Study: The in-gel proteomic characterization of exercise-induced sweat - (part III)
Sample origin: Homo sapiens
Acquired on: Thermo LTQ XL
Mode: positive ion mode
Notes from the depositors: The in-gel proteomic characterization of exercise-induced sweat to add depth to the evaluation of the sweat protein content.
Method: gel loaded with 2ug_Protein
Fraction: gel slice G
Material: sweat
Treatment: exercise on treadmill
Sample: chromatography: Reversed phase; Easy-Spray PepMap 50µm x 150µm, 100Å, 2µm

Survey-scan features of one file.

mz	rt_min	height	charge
1198.610	45.75	3.5e3	-
1114.538	45.89	2.0e4	-
1154.696	45.89	1.8e4	-
946.655	45.89	1.2e4	-
1154.494	45.89	1.2e4	-
504.106	45.89	8.8e3	-
950.154	45.89	8.3e3	-
987.272	45.89	7.4e3	-
505.102	45.89	6.5e3	-
1140.093	46.03	1.7e4	-
926.097	46.03	8.1e3	3
512.246	46.17	5.0e3	-
1028.511	46.31	1.4e4	-
947.323	46.31	1.3e4	-
1035.527	46.31	5.9e3	-
898.860	46.31	5.1e3	-
1136.185	46.31	5.0e3	-
965.062	46.31	3.8e3	-
1064.152	46.44	3.1e4	-
1064.754	46.44	1.9e4	1
1064.554	46.44	1.3e4	-
946.822	46.44	1.2e4	3
1064.351	46.44	8.6e3	-
1044.941	46.44	6.2e3	-
964.863	46.44	4.1e3	-
1095.563	46.58	3.9e4	-
1050.550	46.58	6.4e3	-
1136.586	46.58	3.7e3	-
1116.178	46.72	1.8e4	-
1118.778	46.86	1.7e4	-
657.233	46.86	1.1e4	-
984.471	46.86	8.9e3	-
862.451	46.86	3.0e3	-
936.775	46.98	5.0e3	-
1047.352	47.12	1.8e4	-
1047.550	47.12	6.3e3	-
417.032	47.12	5.3e3	-
1380.140	47.27	4.0e4	2
925.101	47.27	3.0e4	3
1387.650	47.27	1.7e4	-
928.090	47.27	1.1e4	-
1201.674	47.27	4.9e3	-
971.763	47.41	1.7e4	-
1097.312	47.41	1.7e4	-
928.815	47.41	6.3e3	-
800.437	47.41	6.2e3	-
922.646	47.41	4.9e3	2
1116.980	47.41	4.1e3	-
922.475	47.41	3.6e3	-
1114.075	47.55	9.7e3	2
1115.579	47.55	8.5e3	-
1100.068	47.55	3.6e3	-
930.431	47.69	6.0e3	-
894.931	47.82	3.0e4	2
971.128	47.82	3.0e4	-
970.127	47.82	2.9e4	3
447.292	47.82	1.1e4	-
1456.191	47.82	1.0e4	-
875.380	47.82	7.5e3	-
1391.471	47.82	6.3e3	-
964.060	47.82	5.6e3	-
1216.603	47.96	2.1e4	-
1140.585	47.96	1.0e4	-
1217.109	47.96	9.5e3	-
1100.560	47.96	8.4e3	-
477.157	47.96	8.0e3	-
1142.844	47.96	6.0e3	-
1109.774	47.96	5.0e3	-
1109.575	47.96	4.7e3	-
931.101	47.96	4.2e3	-
651.143	48.10	3.7e3	-
962.058	48.23	6.3e3	-
578.125	48.23	4.3e3	-
1100.315	48.23	3.8e3	-
428.889	48.23	3.7e3	-
1151.297	48.36	1.1e4	-
1151.096	48.36	5.9e3	1
961.860	48.50	4.7e3	-
1008.542	48.50	3.6e3	2
1109.978	48.50	3.3e3	-
960.539	48.50	2.1e3	-
1003.990	48.64	9.7e3	2
932.653	48.64	3.1e3	-
902.921	48.78	1.2e4	1
988.271	48.78	2.9e3	-
984.468	48.93	8.0e3	-
373.080	48.93	5.9e3	-
768.894	48.93	5.3e3	-
350.982	48.93	3.4e3	-
593.156	48.93	3.2e3	-
658.237	48.93	1.8e3	-
864.393	49.06	1.2e4	2
897.908	49.06	2.6e3	-
816.213	49.06	2.4e3	-
652.143	49.06	1.8e3	-
984.272	49.06	1.8e3	-
962.261	49.43	2.1e3	-
653.143	49.43	1.5e3	-
1004.993	49.54	8.2e3	-
931.441	49.54	7.3e3	3
1396.662	49.54	3.8e3	2
1097.065	49.67	2.5e3	-
871.428	49.81	3.2e3	-
889.231	49.81	2.2e3	-
1115.581	49.81	2.0e3	-
815.211	49.81	1.8e3	-
961.260	49.89	4.2e3	-
1021.007	49.89	2.7e3	-
394.346	49.89	1.7e3	-
382.044	49.89	1.7e3	-
1028.542	49.95	7.7e3	-
1028.874	49.95	5.7e3	-
1299.837	49.95	2.6e3	-
963.861	50.08	1.6e3	-
926.147	50.15	6.5e3	3
923.417	50.15	3.9e3	-
521.134	50.15	3.0e3	-
357.147	50.15	2.4e3	-
359.062	50.15	1.5e3	-
1116.579	50.21	3.5e3	-
432.084	50.21	2.3e3	-
741.194	50.26	1.9e3	-
506.103	50.26	1.6e3	-
352.238	50.30	4.0e3	-
925.317	50.30	3.6e3	-
420.991	50.30	3.0e3	-
419.994	50.30	2.8e3	-
909.452	50.30	2.2e3	-
447.099	50.30	2.1e3	-
1020.000	50.39	5.8e3	-
929.988	50.39	3.1e3	-
382.044	50.39	1.6e3	-
360.027	50.45	1.0e4	-
1075.036	50.45	4.4e3	-
1027.009	50.45	3.9e3	-
358.065	50.45	2.7e3	-
434.881	50.45	2.5e3	-
932.317	50.45	1.9e3	-
684.202	50.45	1.3e3	-
579.121	50.52	2.4e3	-
1113.783	50.52	1.9e3	-
394.300	50.64	1.2e3	-
922.748	50.74	6.8e3	3
1384.121	50.74	5.7e3	-
927.153	50.74	3.1e3	-
815.213	50.74	2.4e3	-
801.742	50.74	2.2e3	-
376.899	50.74	1.8e3	-
563.073	50.88	2.8e3	-
925.436	50.88	2.5e3	-
924.480	50.88	2.0e3	-
394.347	50.88	1.4e3	-
930.817	50.98	4.4e3	-
464.944	50.98	4.1e3	-
931.441	50.98	1.2e3	-
418.112	51.12	4.6e3	-
357.147	51.12	1.9e3	-
359.063	51.21	9.6e2	-
950.164	51.32	1.7e4	3
1425.746	51.32	9.4e3	-
930.650	51.57	3.1e3	-
399.347	51.57	1.6e3	-
928.317	51.68	8.5e3	-
430.887	51.68	7.1e3	-
520.138	51.68	2.8e3	-
984.471	51.80	4.0e3	-
374.079	51.80	2.1e3	-
930.813	51.91	2.3e3	-
357.049	51.91	1.4e3	-
405.262	52.01	9.3e3	-
431.084	52.14	1.1e4	-
1116.377	52.14	3.9e3	-
521.133	52.14	2.1e3	-
917.751	52.38	2.2e4	3
1375.622	52.38	8.4e3	2
491.051	52.38	2.3e3	-
924.746	52.38	1.8e3	-
964.060	52.51	4.4e3	-
483.351	52.62	1.5e4	1
500.378	52.62	6.6e3	-
418.031	52.62	1.5e3	-
985.072	52.74	4.2e3	-
1115.979	52.74	4.0e3	-
372.318	52.74	3.4e3	-
382.043	52.74	2.4e3	-
579.120	52.74	2.3e3	-
353.229	52.74	2.0e3	-
927.753	52.83	4.5e3	-
1384.125	52.83	3.7e3	-
964.262	52.83	2.8e3	-
447.098	52.96	2.2e3	-
871.682	53.03	4.5e3	-
1027.007	53.03	3.8e3	-
549.359	53.03	2.6e3	-
475.157	53.03	2.4e3	-
985.272	53.08	2.4e3	-
362.024	53.08	1.4e3	-
376.898	53.22	2.6e3	-
921.096	53.22	2.5e3	-
416.035	53.59	7.3e3	-
